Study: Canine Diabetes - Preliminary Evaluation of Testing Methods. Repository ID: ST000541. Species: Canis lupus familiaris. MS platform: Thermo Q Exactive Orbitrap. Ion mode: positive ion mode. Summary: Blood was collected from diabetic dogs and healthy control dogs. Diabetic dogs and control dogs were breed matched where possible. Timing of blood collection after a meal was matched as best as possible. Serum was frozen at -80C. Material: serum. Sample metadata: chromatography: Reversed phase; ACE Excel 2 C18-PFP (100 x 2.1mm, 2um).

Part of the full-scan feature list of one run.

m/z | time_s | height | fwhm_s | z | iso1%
834.5995 | 4 | 6.7e5 | 1 | 1 | 41
242.2835 | 4 | 5.8e5 | 1 | - | -
417.2407 | 4 | 5.6e5 | 1 | - | -
430.2487 | 4 | 5.1e5 | 1 | - | -
120.0147 | 4 | 5.0e5 | 1 | - | -
140.9954 | 4 | 4.7e5 | 1 | - | -
166.0971 | 4 | 4.6e5 | 1 | - | -
419.7538 | 4 | 4.2e5 | 1 | - | -
804.5499 | 4 | 3.4e5 | 1 | - | -
254.9147 | 4 | 2.9e5 | 1 | - | -
101.0115 | 4 | 2.7e5 | 1 | - | -
822.5989 | 4 | 2.7e5 | 1 | - | -
444.7624 | 4 | 2.6e5 | 1 | - | -
832.5817 | 4 | 2.5e5 | 1 | - | -
159.9823 | 4 | 2.5e5 | 1 | - | -
429.7473 | 4 | 2.1e5 | 1 | - | -
116.5291 | 4 | 1.8e5 | 1 | - | -
114.0163 | 4 | 1.3e6 | 1 | - | -
139.9876 | 4 | 1.1e6 | 1 | - | -
226.0112 | 4 | 8.8e5 | 1 | - | -
130.5331 | 4 | 8.7e5 | 1 | - | -
77.5001 | 4 | 8.6e5 | 1 | - | -
100.0109 | 4 | 7.4e5 | 1 | - | -
101.5086 | 4 | 6.7e5 | 1 | - | -
153.9928 | 4 | 6.6e5 | 1 | - | -
132.0353 | 4 | 5.5e5 | 1 | - | -
100.0138 | 4 | 5.2e5 | 1 | - | -
91.0084 | 4 | 5.1e5 | 1 | - | -
91.0056 | 4 | 5.0e5 | 1 | - | -
113.5182 | 4 | 4.1e5 | 1 | - | -
228.0067 | 4 | 3.9e5 | 1 | - | -
133.5298 | 4 | 3.9e5 | 1 | - | -
78.9988 | 4 | 3.9e5 | 1 | - | -
92.5031 | 4 | 3.6e5 | 1 | - | -
205.0166 | 4 | 3.6e5 | 1 | - | -
478.3280 | 4 | 3.4e5 | 1 | - | -
185.9820 | 4 | 2.7e5 | 1 | - | -
118.0278 | 4 | 2.6e5 | 1 | - | -
416.7421 | 4 | 2.6e5 | 1 | - | -
70.9911 | 4 | 2.5e5 | 1 | - | -
142.9910 | 4 | 2.5e5 | 1 | - | -
96.9604 | 4 | 2.4e5 | 1 | - | -
115.0863 | 4 | 2.4e5 | 1 | - | -
133.0325 | 4 | 2.3e5 | 1 | - | -
145.9541 | 4 | 2.3e5 | 1 | - | -
94.0450 | 4 | 1.4e6 | 1 | - | -
119.0252 | 4 | 1.3e6 | 1 | - | -
143.0393 | 4 | 1.1e6 | 3 | 1 | 4
287.8876 | 4 | 1.1e6 | 1 | - | -
139.9628 | 4 | 9.8e5 | 1 | - | -
148.4740 | 4 | 8.9e5 | 1 | - | -
154.4854 | 4 | 7.3e5 | 1 | - | -
200.9953 | 4 | 7.2e5 | 1 | - | -
105.5197 | 4 | 7.0e5 | 1 | - | -
107.5172 | 4 | 6.7e5 | 1 | - | -
102.5322 | 4 | 6.4e5 | 1 | - | -
112.9665 | 4 | 6.2e5 | 1 | - | -
137.9873 | 4 | 5.9e5 | 1 | - | -
152.9946 | 4 | 5.7e5 | 1 | - | -
87.0041 | 4 | 5.5e5 | 1 | - | -
163.9907 | 4 | 5.4e5 | 1 | - | -
174.9987 | 4 | 5.2e5 | 1 | - | -
168.9870 | 4 | 5.0e5 | 1 | - | -
300.9195 | 4 | 4.6e5 | 1 | - | -
234.9559 | 4 | 3.7e5 | 1 | - | -
327.9175 | 4 | 3.7e5 | 1 | - | -
147.9755 | 4 | 3.7e5 | 1 | - | -
117.5294 | 4 | 3.6e5 | 1 | - | -
271.9155 | 4 | 3.5e5 | 1 | - | -
196.0166 | 4 | 3.3e5 | 1 | - | -
201.9906 | 4 | 3.3e5 | 1 | - | -
122.9639 | 4 | 3.2e5 | 1 | - | -
77.0009 | 4 | 3.2e5 | 1 | - | -
83.5168 | 4 | 3.1e5 | 1 | - | -
96.5143 | 4 | 2.9e5 | 1 | - | -
119.5226 | 4 | 2.9e5 | 1 | - | -
138.4949 | 4 | 2.9e5 | 1 | - | -
115.9640 | 4 | 2.4e5 | 2 | - | -
100.9317 | 4 | 2.4e5 | 1 | - | -
312.9415 | 4 | 2.2e5 | 1 | - | -
286.8909 | 4 | 2.0e5 | 1 | - | -
163.4906 | 4 | 1.9e5 | 1 | - | -
79.9965 | 4 | 1.8e5 | 1 | - | -
162.9978 | 4 | 1.0e6 | 4 | - | -
130.5214 | 4 | 1.0e6 | 1 | - | -
116.5240 | 4 | 6.5e5 | 1 | - | -
195.9930 | 4 | 6.2e5 | 2 | - | -
149.9876 | 4 | 4.1e5 | 1 | - | -
125.5293 | 4 | 4.1e5 | 1 | - | -
119.0135 | 4 | 4.0e5 | 1 | - | -
167.9982 | 4 | 3.9e5 | 1 | - | -
223.9877 | 4 | 3.1e5 | 2 | - | -
147.9702 | 4 | 2.9e5 | 1 | - | -
164.9941 | 4 | 1.9e5 | 3 | - | -
130.9662 | 5 | 1.3e6 | 2 | - | -
126.9718 | 5 | 3.4e5 | 1 | - | -
169.9972 | 5 | 1.8e5 | 2 | - | -
156.9657 | 5 | 1.8e5 | 8 | - | -
172.9768 | 6 | 2.3e5 | 8 | - | -
113.0345 | 7 | 2.0e5 | 31 | - | -
185.0229 | 8 | 6.4e5 | 17 | - | -
108.0444 | 8 | 2.1e5 | 16 | - | -
84.0444 | 8 | 2.0e5 | 33 | - | -
97.0648 | 9 | 4.4e5 | 17 | 1 | 7
86.0600 | 9 | 3.4e5 | 32 | - | -
83.0491 | 9 | 2.6e5 | 20 | - | -
176.9716 | 9 | 4.1e5 | 31 | - | -
114.0913 | 9 | 1.7e5 | 33 | - | -
122.0600 | 9 | 1.7e5 | 30 | - | -
85.0648 | 10 | 6.9e5 | 14 | - | -
127.1116 | 10 | 6.7e5 | 24 | - | -
99.0804 | 10 | 6.5e5 | 16 | - | -
94.0054 | 10 | 4.3e5 | 16 | - | -
163.0454 | 10 | 1.7e5 | 17 | - | -
85.0284 | 10 | 5.6e5 | 29 | - | -
83.0855 | 10 | 2.4e5 | 20 | - | -
131.9740 | 10 | 1.7e5 | 31 | - | -
113.0596 | 10 | 1.2e6 | 32 | 1 | 6
125.0960 | 10 | 1.0e6 | 25 | - | -
111.0803 | 10 | 9.7e5 | 19 | - | -
113.0960 | 10 | 8.0e5 | 18 | - | -
128.0704 | 10 | 3.7e5 | 32 | - | -
95.0855 | 10 | 3.1e5 | 24 | - | -
71.0492 | 10 | 2.1e5 | 14 | - | -
155.1427 | 10 | 2.0e5 | 25 | - | -
186.9558 | 11 | 3.1e5 | 32 | - | -
112.0392 | 11 | 2.3e5 | 25 | - | -
81.0699 | 11 | 3.1e5 | 20 | - | -
127.0752 | 11 | 9.9e5 | 31 | - | -
88.0757 | 11 | 6.9e5 | 32 | - | -
153.1271 | 11 | 2.6e5 | 31 | - | -
200.9952 | 11 | 7.3e5 | 28 | - | -
100.0756 | 12 | 2.3e5 | 33 | - | -
115.0501 | 12 | 2.0e5 | 33 | - | -
139.1116 | 12 | 5.5e5 | 28 | - | -
171.1376 | 12 | 5.3e5 | 31 | - | -
109.1011 | 12 | 5.0e5 | 25 | - | -
141.1271 | 12 | 3.2e5 | 25 | - | -
125.0596 | 12 | 4.1e5 | 31 | - | -
155.1063 | 12 | 4.0e5 | 31 | - | -
171.1012 | 12 | 2.4e5 | 31 | - | -
157.1220 | 13 | 9.1e5 | 28 | - | -
102.0548 | 13 | 4.3e5 | 31 | - | -
88.0393 | 13 | 3.3e5 | 27 | - | -
131.0701 | 13 | 3.1e5 | 31 | - | -
99.0440 | 14 | 7.8e5 | 32 | - | -
203.0334 | 14 | 2.2e5 | 23 | - | -
119.0814 | 14 | 1.3e6 | 23 | - | -
115.0389 | 14 | 3.9e5 | 29 | - | -
143.0701 | 14 | 4.5e5 | 31 | 1 | 8
111.0439 | 14 | 4.0e5 | 32 | - | -
123.1167 | 14 | 2.8e5 | 28 | - | -
149.0359 | 14 | 1.7e5 | 22 | - | -
141.0908 | 14 | 7.5e5 | 31 | - | -
102.0912 | 14 | 4.9e5 | 32 | - | -
139.0752 | 14 | 3.9e5 | 31 | - | -
117.0545 | 15 | 7.3e5 | 32 | 1 | 6
185.1532 | 15 | 2.9e5 | 31 | - | -
153.0907 | 15 | 2.6e5 | 31 | - | -
169.1219 | 15 | 2.2e5 | 31 | - | -
163.0597 | 15 | 2.4e5 | 30 | - | -
114.0549 | 15 | 6.1e5 | 32 | - | -
100.0392 | 15 | 3.4e5 | 32 | - | -
129.0546 | 15 | 5.4e5 | 30 | - | -
157.0857 | 15 | 3.7e5 | 31 | 1 | 11
127.0389 | 15 | 2.8e5 | 32 | - | -
199.1688 | 15 | 1.8e5 | 31 | - | -
103.0389 | 16 | 4.0e5 | 30 | - | -
161.9689 | 16 | 2.0e5 | 29 | - | -
130.0497 | 17 | 1.8e5 | 30 | - | -
177.9794 | 18 | 3.6e5 | 25 | - | -
120.0766 | 18 | 1.7e5 | 27 | - | -
123.0441 | 18 | 1.9e5 | 30 | - | -
89.0345 | 25 | 2.3e5 | 30 | - | -
116.9661 | 32 | 2.2e5 | 21 | - | -
116.0525 | 33 | 1.7e5 | 29 | - | -
139.9820 | 33 | 7.4e5 | 29 | - | -
139.9631 | 34 | 4.5e5 | 27 | - | -
157.9736 | 34 | 3.0e5 | 25 | - | -
118.9425 | 34 | 9.0e5 | 20 | - | -
136.9530 | 34 | 6.8e5 | 20 | - | -
135.9452 | 34 | 2.1e5 | 24 | - | -
166.0287 | 34 | 2.0e5 | 5 | - | -
161.0497 | 35 | 3.1e5 | 5 | - | -
113.0233 | 35 | 2.6e5 | 27 | - | -
184.9689 | 35 | 2.0e5 | 5 | - | -
102.0129 | 35 | 5.0e5 | 5 | - | -
134.9866 | 35 | 8.4e5 | 5 | - | -
106.9919 | 35 | 7.6e5 | 5 | - | -
143.0393 | 35 | 7.3e5 | 5 | - | -
97.0076 | 35 | 5.1e5 | 5 | - | -
147.1681 | 35 | 2.8e5 | 5 | - | -
198.0003 | 35 | 2.1e5 | 5 | - | -
174.9845 | 35 | 1.9e5 | 5 | - | -
172.0180 | 35 | 1.8e5 | 5 | - | -
125.0024 | 35 | 7.3e5 | 5 | - | -
176.0130 | 35 | 6.4e5 | 5 | - | -
152.9971 | 35 | 5.8e5 | 5 | - | -
138.0340 | 35 | 4.0e5 | 5 | - | -
162.0070 | 36 | 1.1e6 | 4 | - | -
146.0296 | 36 | 9.8e5 | 3 | 1 | 13
108.5363 | 36 | 6.5e5 | 4 | - | -
86.9927 | 36 | 6.2e5 | 3 | 1 | 14
102.5354 | 36 | 2.5e5 | 3 | - | -
97.5336 | 36 | 2.0e5 | 3 | - | -
120.9807 | 36 | 1.1e6 | 3 | - | -
148.9757 | 36 | 9.9e5 | 4 | - | -
92.5223 | 36 | 6.6e5 | 3 | - | -
150.0139 | 36 | 5.0e5 | 27 | - | -
169.0454 | 36 | 5.0e5 | 3 | 1 | 13
132.9980 | 36 | 4.7e5 | 3 | 1 | 8
83.5359 | 36 | 3.5e5 | 3 | - | -
167.9630 | 36 | 3.0e5 | 3 | - | -
190.9789 | 36 | 2.8e5 | 3 | - | -
144.9919 | 36 | 2.7e5 | 3 | - | -
153.9482 | 36 | 2.6e5 | 3 | - | -
88.5248 | 36 | 2.5e5 | 3 | - | -
100.0242 | 36 | 2.4e5 | 3 | - | -
89.1074 | 36 | 2.4e5 | 3 | - | -
123.0137 | 36 | 2.2e5 | 3 | - | -
190.0020 | 36 | 1.9e5 | 4 | - | -
169.9599 | 36 | 1.9e5 | 3 | - | -
192.9759 | 36 | 1.7e5 | 3 | - | -
149.9525 | 36 | 6.9e5 | 3 | - | -
97.0284 | 36 | 6.5e5 | 28 | - | -
156.0138 | 36 | 3.6e5 | 3 | 1 | 16
94.0450 | 36 | 3.4e5 | 3 | - | -
91.0243 | 36 | 3.2e5 | 3 | - | -
79.5195 | 36 | 3.1e5 | 3 | - | -
97.9913 | 36 | 3.1e5 | 3 | - | -
118.9838 | 36 | 2.9e5 | 3 | - | -
83.0372 | 36 | 2.7e5 | 3 | - | -
132.0034 | 36 | 2.6e5 | 30 | - | -
81.0143 | 36 | 1.9e5 | 3 | - | -
99.0033 | 36 | 1.8e5 | 15 | - | -
187.9864 | 36 | 1.7e5 | 3 | - | -
151.9494 | 37 | 3.6e5 | 3 | - | -
101.5275 | 37 | 2.7e5 | 4 | - | -
91.5423 | 37 | 2.3e5 | 3 | - | -
129.9792 | 37 | 2.2e5 | 3 | - | -
100.0291 | 37 | 2.1e5 | 5 | - | -
126.9980 | 37 | 1.8e5 | 18 | - | -
91.5238 | 37 | 1.8e5 | 3 | - | -
100.0327 | 37 | 7.6e5 | 4 | - | -
116.0705 | 37 | 4.3e5 | 32 | - | -
232.9276 | 37 | 2.3e5 | 3 | - | -
133.0969 | 37 | 7.4e5 | 1 | - | -
214.9169 | 37 | 1.9e5 | 3 | - | -
130.0861 | 37 | 8.8e5 | 2 | 1 | 7
282.9042 | 37 | 2.2e5 | 1 | - | -
170.9569 | 37 | 8.6e5 | 1 | - | -
196.9608 | 37 | 7.9e5 | 1 | - | -
204.9567 | 37 | 5.2e5 | 1 | 1 | 18
168.9662 | 37 | 3.6e5 | 1 | - | -
193.9733 | 37 | 3.5e5 | 1 | - | -
134.9662 | 37 | 2.0e5 | 1 | - | -
164.9295 | 37 | 1.8e5 | 1 | - | -
142.9478 | 37 | 1.8e5 | 1 | - | -
356.9083 | 38 | 1.0e6 | 2 | 1 | 6
424.8955 | 38 | 7.2e5 | 2 | 1 | 7
272.9438 | 38 | 4.2e5 | 2 | - | -
156.0420 | 38 | 3.9e5 | 2 | - | -
340.9310 | 38 | 2.1e5 | 2 | - | -
304.8943 | 38 | 1.9e5 | 2 | - | -
492.8832 | 38 | 4.6e5 | 2 | - | -
156.9484 | 38 | 3.7e5 | 2 | - | -
560.8709 | 38 | 3.1e5 | 2 | 1 | 15
628.8582 | 38 | 2.4e5 | 2 | - | -
764.8328 | 38 | 1.9e5 | 2 | - | -
696.8439 | 38 | 2.5e5 | 2 | - | -
224.9353 | 38 | 2.1e5 | 2 | - | -
832.8199 | 38 | 1.7e5 | 2 | - | -
631.8663 | 38 | 1.7e5 | 2 | - | -
165.0883 | 38 | 5.2e5 | 5 | 1 | 12
665.8599 | 38 | 1.8e5 | 2 | - | -
193.1198 | 38 | 2.6e5 | 5 | - | -
151.0726 | 39 | 5.9e5 | 5 | 1 | 9
839.8402 | 39 | 4.2e5 | 2 | 1 | 39
165.0520 | 39 | 3.3e5 | 5 | - | -
179.0675 | 39 | 3.3e5 | 5 | - | -
601.3820 | 39 | 2.4e5 | 2 | - | -
532.8936 | 39 | 2.1e5 | 2 | - | -
125.0319 | 39 | 2.1e5 | 5 | - | -
157.0466 | 39 | 2.0e5 | 6 | - | -
195.0987 | 39 | 1.8e5 | 5 | - | -
736.8562 | 39 | 9.4e5 | 2 | 1 | 14
872.8315 | 39 | 6.0e5 | 2 | 1 | 19
153.0519 | 39 | 5.5e5 | 5 | 1 | 4
167.0675 | 39 | 3.8e5 | 5 | - | -
181.0831 | 39 | 3.1e5 | 5 | - | -
703.3647 | 39 | 3.1e5 | 2 | - | -
812.8299 | 39 | 2.5e5 | 1 | - | -
771.3514 | 39 | 2.4e5 | 2 | - | -
805.3463 | 39 | 2.4e5 | 2 | - | -
873.3323 | 39 | 2.1e5 | 2 | 2 | 53
167.1059 | 39 | 1.8e5 | 36 | - | -
975.3132 | 39 | 1.7e5 | 2 | 2 | 143
880.8187 | 39 | 1.7e5 | 2 | - | -
974.8124 | 39 | 1.2e6 | 2 | 1 | 20
600.8810 | 39 | 1.2e6 | 2 | 1 | 9
137.0570 | 39 | 4.7e5 | 5 | - | -
676.8563 | 39 | 4.2e5 | 2 | - | -
179.1036 | 39 | 4.1e5 | 5 | - | -
940.8181 | 39 | 3.9e5 | 2 | - | -
608.8691 | 39 | 3.7e5 | 2 | - | -
710.8498 | 39 | 3.7e5 | 1 | - | -
105.0423 | 39 | 3.7e5 | 5 | - | -
744.8423 | 39 | 3.1e5 | 2 | 1 | 21
737.3579 | 39 | 2.5e5 | 2 | 2 | 51
786.8231 | 39 | 2.4e5 | 1 | 1 | 26
846.8242 | 39 | 2.1e5 | 2 | - | -
121.0370 | 39 | 1.9e5 | 5 | - | -
839.3384 | 39 | 1.7e5 | 2 | - | -
446.8867 | 39 | 1.2e6 | 2 | - | -
804.8435 | 39 | 8.5e5 | 2 | 1 | 12
514.8741 | 39 | 5.5e5 | 2 | 1 | 13
582.8611 | 39 | 3.9e5 | 2 | 1 | 7
635.3763 | 39 | 3.5e5 | 2 | - | -
778.8373 | 39 | 3.3e5 | 2 | - | -
123.0414 | 39 | 3.2e5 | 5 | - | -
642.8618 | 39 | 3.1e5 | 2 | 1 | 21
669.3702 | 39 | 2.6e5 | 2 | 2 | 75
96.0419 | 39 | 2.3e5 | 4 | - | -
258.8994 | 39 | 2.2e5 | 2 | - | -
854.8124 | 39 | 2.0e5 | 1 | - | -
193.0832 | 39 | 1.9e5 | 5 | - | -
574.8743 | 39 | 1.8e5 | 2 | - | -
160.9677 | 39 | 5.7e5 | 3 | - | -
718.8361 | 39 | 3.7e5 | 2 | - | -
650.8482 | 39 | 3.3e5 | 2 | 1 | 13
108.9486 | 39 | 1.9e5 | 3 | - | -
760.8211 | 40 | 9.7e5 | 1 | - | -
828.8079 | 40 | 8.4e5 | 1 | - | -
896.7957 | 40 | 5.8e5 | 1 | - | -
629.8600 | 40 | 5.3e5 | 1 | - | -
663.8546 | 40 | 5.2e5 | 1 | - | -
697.8492 | 40 | 5.0e5 | 1 | - | -
139.0363 | 40 | 4.4e5 | 5 | - | -
595.8673 | 40 | 4.1e5 | 1 | - | -
185.0416 | 40 | 4.0e5 | 4 | - | -
765.8359 | 40 | 3.5e5 | 1 | - | -
132.9871 | 40 | 2.8e5 | 5 | - | -
799.8294 | 40 | 2.6e5 | 1 | - | -
682.8048 | 40 | 8.9e5 | 1 | - | -
750.7919 | 40 | 7.6e5 | 1 | - | -
558.8557 | 40 | 7.3e5 | 1 | - | -
684.8011 | 40 | 6.0e5 | 1 | - | -
626.8437 | 40 | 5.6e5 | 1 | - | -
694.8307 | 40 | 4.7e5 | 1 | - | -
762.8177 | 40 | 4.0e5 | 1 | - | -
110.0211 | 40 | 2.7e5 | 5 | - | -
504.8452 | 40 | 2.4e5 | 1 | - | -
546.8298 | 40 | 1.3e6 | 1 | - | -
614.8168 | 40 | 1.2e6 | 1 | - | -
548.8269 | 40 | 9.7e5 | 1 | - | -
616.8141 | 40 | 7.3e5 | 1 | - | -
674.7729 | 40 | 7.1e5 | 1 | - | -
368.8705 | 40 | 6.2e5 | 1 | - | -
672.7764 | 40 | 5.8e5 | 1 | - | -
742.7598 | 40 | 4.0e5 | 1 | - | -
436.8573 | 40 | 3.9e5 | 1 | - | -
800.7200 | 40 | 3.6e5 | 1 | - | -
302.8800 | 40 | 2.6e5 | 2 | - | -
370.8680 | 40 | 2.6e5 | 1 | - | -
494.8159 | 40 | 2.3e5 | 1 | - | -
482.8366 | 40 | 2.1e5 | 1 | - | -
169.0944 | 40 | 1.3e6 | 5 | 1 | 8
536.8008 | 40 | 1.1e6 | 1 | - | -
538.7982 | 40 | 1.1e6 | 1 | - | -
606.7852 | 40 | 8.3e5 | 1 | - | -
604.7877 | 40 | 7.8e5 | 1 | - | -
664.7439 | 40 | 6.1e5 | 1 | - | -
346.8616 | 40 | 6.0e5 | 2 | - | -
259.0636 | 40 | 6.0e5 | 1 | - | -
177.0605 | 40 | 6.0e5 | 1 | - | -
327.0507 | 40 | 5.8e5 | 1 | - | -
300.8833 | 40 | 5.8e5 | 2 | - | -
203.2225 | 40 | 5.3e5 | 5 | - | -
662.7476 | 40 | 4.9e5 | 1 | - | -
426.8289 | 40 | 4.7e5 | 2 | - | -
155.0787 | 40 | 4.6e5 | 1 | - | -
732.7316 | 40 | 4.3e5 | 1 | - | -
414.8489 | 40 | 4.1e5 | 1 | - | -
540.7952 | 40 | 3.0e5 | 1 | - | -
730.7366 | 40 | 3.0e5 | 1 | - | -
428.8262 | 40 | 3.0e5 | 1 | - | -
790.6898 | 40 | 2.9e5 | 1 | - | -
666.7423 | 40 | 2.5e5 | 1 | - | -
608.7839 | 40 | 2.3e5 | 1 | - | -
734.7273 | 40 | 2.2e5 | 1 | - | -
792.6856 | 40 | 2.1e5 | 1 | - | -
720.7063 | 40 | 2.1e5 | 1 | - | -
850.6474 | 40 | 1.8e5 | 1 | - | -
220.9235 | 40 | 1.7e5 | 2 | - | -
788.6911 | 40 | 1.7e5 | 1 | - | -
528.7692 | 40 | 1.2e6 | 2 | - | -
526.7723 | 40 | 9.8e5 | 2 | - | -
404.8202 | 40 | 9.7e5 | 2 | - | -
596.7565 | 40 | 9.1e5 | 1 | - | -
654.7150 | 40 | 6.4e5 | 2 | - | -
